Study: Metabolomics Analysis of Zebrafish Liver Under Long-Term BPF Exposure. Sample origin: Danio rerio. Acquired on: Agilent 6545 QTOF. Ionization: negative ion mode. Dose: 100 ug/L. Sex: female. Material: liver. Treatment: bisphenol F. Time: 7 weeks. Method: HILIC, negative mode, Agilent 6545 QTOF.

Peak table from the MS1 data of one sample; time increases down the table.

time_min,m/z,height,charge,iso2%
0.31,246.0,3.2e2,-,-
0.31,196.0,3.2e2,-,-
0.49,129.0,2.8e2,-,-
0.53,85.0,3.0e2,-,-
0.68,210.9,3.5e2,-,-
0.71,154.9,3.4e2,-,-
0.74,136.0,3.8e2,-,-
0.74,232.9,2.9e2,-,-
0.79,485.1,2.8e2,-,-
0.84,101.0,3.2e2,-,-
0.89,332.2,3.8e2,-,-
0.89,441.2,3.7e2,-,-
0.92,387.2,3.6e2,-,-
0.94,171.1,2.7e2,-,-
0.96,929.5,3.9e2,-,-
0.97,459.3,3.0e2,-,-
1.01,740.3,2.5e2,-,-
1.02,772.5,3.5e2,-,-
1.02,812.5,3.2e2,-,-
1.06,223.0,2.8e2,-,-
1.07,744.6,3.6e2,-,-
1.34,229.1,3.2e2,-,-
1.34,147.0,2.8e2,-,-
1.36,140.1,3.7e2,-,-
1.37,562.9,3.4e2,-,-
1.39,742.4,3.8e2,-,-
1.39,154.9,3.1e2,-,-
1.42,107.9,2.3e2,-,-
1.44,485.1,2.9e2,-,-
1.46,428.8,2.9e2,-,-
1.69,842.5,3.7e2,-,-
1.72,890.5,3.4e2,-,-
1.72,69.0,2.9e2,-,-
1.74,139.0,3.1e2,-,-
1.79,203.9,3.8e2,-,-
1.79,168.0,3.3e2,-,-
1.80,173.0,3.6e2,-,-
1.84,966.0,3.4e2,-,-
1.89,93.0,3.9e2,-,-
1.89,143.0,3.6e2,-,-
1.97,89.0,3.5e2,-,-
2.10,284.3,3.4e2,-,-
2.14,267.0,3.0e2,-,-
2.17,200.0,2.8e2,-,-
2.20,339.2,3.2e2,-,-
2.20,966.0,3.0e2,-,-
2.27,106.0,2.6e2,-,-
2.27,210.9,2.5e2,-,-
2.43,284.3,3.0e2,-,-
2.53,357.1,3.6e2,-,-
2.58,284.3,3.0e2,-,-
2.65,171.1,2.7e2,-,-
2.68,966.0,2.8e2,-,-
2.72,258.9,2.7e2,-,-
2.80,312.1,3.7e2,-,-
2.80,340.0,3.5e2,-,-
2.81,150.0,3.2e2,-,-
2.81,167.0,2.9e2,-,-
2.91,211.0,3.6e2,-,-
2.95,123.9,3.5e2,-,-
2.96,154.9,2.4e2,-,-
2.98,101.0,3.5e2,-,-
3.03,208.9,2.9e2,-,-
3.08,171.1,3.1e2,-,-
3.15,243.1,3.8e2,-,-
3.21,99.0,3.2e2,-,-
3.23,550.1,3.2e2,-,-
3.25,150.0,3.1e2,-,-
3.25,204.0,2.7e2,-,-
3.30,297.2,3.4e2,-,-
3.41,85.0,3.0e2,-,-
3.46,101.1,3.8e2,-,-
3.49,190.0,2.3e2,-,-
3.58,403.9,3.4e2,-,-
3.68,154.9,3.4e2,-,-
3.71,85.0,3.0e2,-,-
3.71,183.0,2.5e2,-,-
3.73,272.9,2.9e2,-,-
3.81,190.0,3.7e2,-,-
3.81,71.0,3.7e2,-,-
3.84,87.0,3.6e2,-,-
3.89,143.1,3.6e2,-,-
3.93,143.1,3.4e2,-,-
3.94,256.1,2.8e2,-,-
4.06,126.0,3.5e2,-,-
4.14,188.1,3.6e2,-,-
4.16,248.1,2.8e2,-,-
4.26,256.1,3.6e2,-,-
4.27,560.9,3.8e2,-,-
4.27,446.1,3.1e2,-,-
4.51,336.1,3.2e2,-,-
4.59,75.0,3.3e2,-,-
4.64,169.9,3.6e2,-,-
4.64,167.9,2.7e2,-,-
4.72,87.0,3.0e2,-,-
4.72,560.9,2.7e2,-,-
4.74,169.1,3.3e2,-,-
4.75,88.0,3.7e2,-,-
4.75,140.1,3.4e2,-,-
4.79,75.0,2.7e2,-,-
4.84,206.0,3.4e2,-,-
4.85,288.9,3.2e2,-,-
4.87,248.1,3.0e2,-,-
4.87,226.0,2.9e2,-,-
4.99,81.0,2.9e2,-,-
5.05,311.2,3.1e2,-,-
5.07,101.1,3.2e2,-,-
5.14,88.0,3.8e2,-,-
5.20,205.1,3.4e2,-,-
5.24,140.0,2.9e2,-,-
5.25,212.1,2.9e2,-,-
5.34,354.0,3.7e2,-,-
5.34,317.0,3.6e2,-,-
5.37,222.1,3.4e2,-,-
5.38,303.1,3.2e2,-,-
5.43,140.1,3.4e2,-,-
5.45,154.0,3.9e2,-,-
5.47,402.0,3.7e2,-,-
5.48,87.0,3.0e2,-,-
5.52,404.0,3.4e2,-,-
5.57,157.1,2.8e2,-,-
5.60,210.0,3.4e2,-,-
5.60,123.9,2.9e2,-,-
5.63,173.0,2.8e2,-,-
5.67,560.9,3.5e2,-,-
5.72,248.1,3.9e2,-,-
5.72,311.2,3.4e2,-,-
5.73,353.1,3.3e2,-,-
5.75,169.1,3.7e2,-,-
5.75,87.0,3.5e2,-,-
5.77,130.0,3.4e2,-,-
5.77,473.2,2.9e2,-,-
5.77,360.0,2.7e2,-,-
5.82,215.1,3.8e2,-,-
5.82,345.1,3.1e2,-,-
5.85,172.0,3.7e2,-,-
5.85,120.0,2.6e2,-,-
5.88,101.1,2.5e2,-,-
5.97,347.1,2.8e2,-,-
6.03,123.9,2.9e2,-,-
6.05,505.1,3.7e2,-,-
6.06,630.1,3.0e2,-,-
6.08,374.0,3.0e2,-,-
6.11,749.1,3.8e2,-,-
6.13,999.1,3.8e2,-,-
6.18,256.1,3.4e2,-,-
6.18,105.9,3.3e2,-,-
6.23,157.1,2.9e2,-,-
6.23,121.0,2.8e2,-,-
6.28,560.9,3.4e2,-,-
6.30,157.1,3.2e2,-,-
6.31,293.2,3.5e2,-,-
6.35,165.0,3.1e2,-,-
6.41,481.2,3.7e2,-,-
6.45,337.1,3.8e2,-,-
6.50,167.0,3.4e2,-,-
6.51,105.9,3.6e2,-,-
6.53,305.0,3.6e2,-,-
6.55,101.0,3.4e2,-,-
6.60,551.1,3.4e2,-,-
6.60,171.0,2.7e2,-,-
6.61,81.0,3.5e2,-,-
6.69,152.5,3.5e2,-,-
6.71,272.1,3.5e2,-,-
6.74,648.2,2.8e2,-,-
6.81,143.1,3.6e2,-,-
6.84,281.1,3.3e2,-,-
6.86,89.0,3.6e2,-,-
6.88,116.9,3.4e2,-,-
6.89,173.0,3.5e2,-,-
7.01,200.1,2.7e2,-,-
7.06,157.1,2.4e2,-,-
7.14,166.1,3.8e2,-,-
7.14,193.0,3.8e2,-,-
7.18,177.0,3.6e2,-,-
7.19,143.1,3.1e2,-,-
7.23,827.2,3.9e2,-,-
7.23,173.0,2.7e2,-,-
7.27,103.0,3.1e2,-,-
7.29,342.1,3.4e2,-,-
7.29,560.9,3.0e2,-,-
7.37,210.0,3.5e2,-,-
7.37,157.1,2.7e2,-,-
7.44,613.1,3.7e2,-,-
7.46,445.0,3.8e2,-,-
7.49,83.0,2.6e2,-,-
7.56,221.0,3.8e2,-,-
7.56,81.0,3.3e2,-,-
7.56,196.9,2.9e2,-,-
7.56,143.1,2.6e2,-,-
7.57,560.9,3.0e2,-,-
7.62,196.0,3.9e2,-,-
7.62,175.0,3.0e2,-,-
7.67,77.0,3.1e2,-,-
7.91,81.0,3.1e2,-,-
7.95,403.0,3.7e2,-,-
7.95,143.1,3.0e2,-,-
8.09,157.1,3.3e2,-,-
8.12,115.1,3.6e2,-,-
8.17,143.9,3.3e2,-,-
8.20,742.1,3.7e2,-,-
8.22,216.9,3.7e2,-,-
8.34,166.1,2.7e2,-,-
8.55,175.0,3.2e2,-,-
8.62,96.0,3.8e2,-,-
8.65,293.2,3.6e2,-,-
8.82,188.9,3.6e2,-,-
8.87,143.1,2.9e2,-,-
9.00,157.0,3.5e2,-,-
9.03,320.8,3.3e2,-,-
9.05,282.9,3.8e2,-,-
9.05,276.9,3.1e2,-,-
9.08,260.9,3.2e2,-,-
9.10,140.9,3.0e2,-,-
9.12,85.0,3.8e2,-,-
9.12,244.9,2.7e2,-,-
9.45,97.0,2.7e2,-,-
9.55,143.1,2.8e2,-,-
9.61,133.0,3.1e2,-,-
9.63,157.1,2.6e2,-,-
9.81,188.9,3.1e2,-,-
9.88,123.0,3.1e2,-,-
9.96,293.2,3.2e2,-,-
9.98,143.1,3.0e2,-,-
10.01,154.9,3.5e2,-,-
10.04,115.1,3.5e2,-,-
10.09,123.9,2.2e2,-,-
10.11,238.9,3.7e2,-,-
10.11,81.0,2.6e2,-,-
10.19,143.1,2.5e2,-,-
10.21,191.0,3.0e2,-,-
10.26,107.9,2.5e2,-,-
10.38,123.9,2.8e2,-,-
10.76,154.9,2.7e2,-,-
10.77,107.9,3.1e2,-,-
11.09,97.0,3.3e2,-,-
11.15,89.0,2.7e2,-,-
11.52,89.0,3.6e2,-,-
11.57,81.0,2.7e2,-,-
11.67,293.2,2.6e2,-,-
11.75,250.0,3.3e2,-,-
11.80,194.9,3.0e2,-,-
12.08,96.0,2.9e2,-,-
12.18,194.9,2.4e2,-,-
12.30,293.2,3.1e2,-,-
12.32,250.0,2.9e2,-,-
12.35,89.0,3.4e2,-,-
12.43,194.9,2.5e2,-,-
12.63,107.9,2.9e2,-,-
12.78,339.9,3.0e2,-,-
12.83,234.9,2.6e2,-,-
12.90,123.9,2.6e2,-,-
13.31,115.1,3.7e2,-,-
13.31,89.0,3.4e2,-,-
13.56,89.0,2.9e2,-,-
13.92,89.0,3.3e2,-,-
14.06,89.0,3.0e2,-,-
14.64,115.1,2.4e2,-,-
14.65,123.9,2.8e2,-,-
14.70,133.0,2.7e2,-,-
14.93,293.2,2.8e2,-,-
15.15,123.9,2.5e2,-,-
15.70,77.0,2.8e2,-,-
15.78,123.9,2.8e2,-,-
15.95,77.0,3.2e2,-,-
16.00,154.9,3.8e2,-,-
16.00,96.0,3.1e2,-,-
16.10,491.0,2.6e2,-,-
16.13,183.0,3.4e2,-,-
16.16,325.0,2.5e2,-,-
16.20,246.0,3.1e2,-,-
16.26,196.0,3.2e2,-,-
16.33,325.0,3.1e2,-,-
16.35,265.0,2.5e2,-,-
16.43,95.0,2.9e2,-,-
16.70,325.0,2.8e2,-,-
16.75,85.0,3.3e2,-,-
16.78,183.0,3.1e2,-,-
17.06,246.0,2.7e2,-,-
17.16,183.0,2.7e2,-,-
17.21,85.0,2.6e2,-,-
17.23,196.0,3.2e2,-,-
17.28,491.0,3.1e2,-,-
17.35,246.0,2.9e2,-,-
17.45,325.0,3.1e2,-,-
17.51,183.0,2.8e2,-,-
17.60,246.0,3.6e2,-,-
17.60,491.0,3.0e2,-,-
17.61,95.0,2.6e2,-,-
17.70,196.0,3.2e2,-,-
17.88,491.0,3.1e2,-,-
17.91,85.0,3.4e2,-,-
17.93,325.0,3.2e2,-,-
17.93,495.0,2.7e2,-,-
18.01,183.0,2.7e2,-,-
18.03,95.0,3.1e2,-,-
18.31,196.0,3.5e2,-,-
18.31,491.0,2.8e2,-,-
18.35,129.0,3.2e2,-,-
18.43,246.0,3.0e2,-,-
18.50,85.0,3.1e2,-,-
18.58,325.0,3.0e2,-,-
18.60,129.0,2.7e2,-,-
18.75,183.0,2.9e2,-,-
18.77,246.0,3.3e2,-,-
18.85,325.0,2.8e2,-,-
18.93,495.0,3.5e2,-,-
18.95,491.0,3.3e2,-,-
18.97,129.0,3.6e2,-,-
18.97,196.0,3.3e2,-,-
18.97,95.0,3.1e2,-,-
19.27,246.0,2.5e2,-,-
19.33,196.0,3.5e2,-,-
19.33,129.0,2.9e2,-,-
19.42,246.0,3.6e2,-,-
19.48,85.0,3.1e2,-,-
19.58,183.0,2.6e2,-,-
19.83,183.0,2.8e2,-,-
19.85,246.0,2.9e2,-,-
20.10,183.0,3.0e2,-,-
20.20,325.0,3.3e2,-,-
20.22,85.0,3.7e2,-,-
20.40,495.0,3.1e2,-,-
20.48,196.0,3.3e2,-,-
20.52,325.0,3.3e2,-,-
20.75,183.0,2.8e2,-,-
20.78,325.0,2.9e2,-,-
20.88,129.0,2.9e2,-,-
20.90,95.0,2.7e2,-,-
21.02,129.0,2.7e2,-,-
21.20,491.0,3.1e2,-,-
21.20,495.0,2.9e2,-,-
21.25,246.0,3.8e2,-,-
21.27,196.0,3.2e2,-,-
21.43,957.0,3.0e2,-,-
21.45,183.0,2.6e2,-,-
21.67,183.0,3.3e2,-,-
21.74,325.0,3.6e2,-,-
21.80,246.0,3.2e2,-,-
21.82,95.0,3.4e2,-,-
21.92,183.0,2.8e2,-,-
21.99,495.0,3.1e2,-,-
22.24,495.0,2.5e2,-,-
22.40,129.0,2.8e2,-,-
22.42,196.0,3.5e2,-,-
22.45,95.0,3.5e2,-,-
22.79,196.0,3.5e2,-,-
22.84,129.0,2.8e2,-,-
22.97,95.0,3.0e2,-,-
23.14,196.0,3.2e2,-,-
23.27,85.0,3.3e2,-,-
23.34,183.0,2.8e2,-,-
23.47,95.0,3.6e2,-,-
23.47,129.0,3.0e2,-,-
23.52,491.0,3.2e2,-,-
23.57,196.0,2.8e2,-,-
23.72,246.0,2.9e2,-,-
23.75,183.0,2.5e2,-,-
